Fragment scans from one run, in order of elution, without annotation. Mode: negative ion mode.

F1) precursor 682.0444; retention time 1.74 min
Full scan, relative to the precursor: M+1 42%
453.034 100
682.045 48
213.015 36
216.040 34
143.010 18
650.050 7
229.009 6
239.011 5
609.804 4
92.995 4
375.977 4
73.028 4

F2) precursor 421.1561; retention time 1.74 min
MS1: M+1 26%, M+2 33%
80.964 100
227.854 6
272.250 5
138.061 5
90.872 5
269.787 5

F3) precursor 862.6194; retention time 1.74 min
213.014 100
301.697 62
128.835 53
503.914 45

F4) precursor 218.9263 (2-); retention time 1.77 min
215.037 100
174.989 47
199.000 38
198.982 30
178.992 28
190.990 21
60.923 19
175.037 19
132.990 14
170.988 13
154.993 8
207.088 8
116.675 7
60.926 7
128.298 7
104.090 6
53.510 6
128.837 6

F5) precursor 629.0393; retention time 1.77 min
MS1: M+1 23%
629.040 100
301.703 3
139.043 2
109.055 1

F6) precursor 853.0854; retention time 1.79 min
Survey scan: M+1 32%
853.087 100
60.918 32
701.824 16
213.015 14
693.613 12
209.087 11

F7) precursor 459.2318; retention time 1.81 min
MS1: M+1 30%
459.231 100
191.108 36
245.091 21
253.064 4
78.958 4
60.921 2
301.711 2

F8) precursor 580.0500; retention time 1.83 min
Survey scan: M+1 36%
580.050 100
367.034 9
560.049 2
559.035 1
491.044 1
401.845 1
524.877 1
133.006 1
141.917 1
214.780 1
85.085 1

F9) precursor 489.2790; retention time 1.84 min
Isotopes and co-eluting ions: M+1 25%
489.278 100
60.922 6
264.205 5
221.154 4
263.203 3
449.004 2
60.919 2
154.975 2
78.958 2

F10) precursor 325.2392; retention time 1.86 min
325.236 100
197.028 93
198.035 51
281.248 38
307.228 30
183.012 28
219.097 18
184.020 13
212.051 12

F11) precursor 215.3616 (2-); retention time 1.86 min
194.987 100
125.873 69
166.992 53
153.128 38
219.097 37
171.102 32
128.995 29
195.007 27
159.042 25
157.862 21
59.013 17
60.566 16
125.096 16
219.071 16
73.028 15
87.008 15
169.159 13
60.500 12

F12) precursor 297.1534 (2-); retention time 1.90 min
297.154 100
183.012 7
215.529 7
184.019 4
276.988 2
256.985 2
248.996 1
228.989 1
60.799 1
215.507 1
188.754 1
253.218 1
198.035 1
118.807 1
57.034 1
128.565 1
318.118 1
73.283 1

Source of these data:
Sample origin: Danio rerio
Acquired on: Thermo Q Exactive HF-X Orbitrap
Method: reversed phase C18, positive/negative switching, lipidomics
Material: muscle
Time: 4 weeks
Genotype: tango2 mutant
This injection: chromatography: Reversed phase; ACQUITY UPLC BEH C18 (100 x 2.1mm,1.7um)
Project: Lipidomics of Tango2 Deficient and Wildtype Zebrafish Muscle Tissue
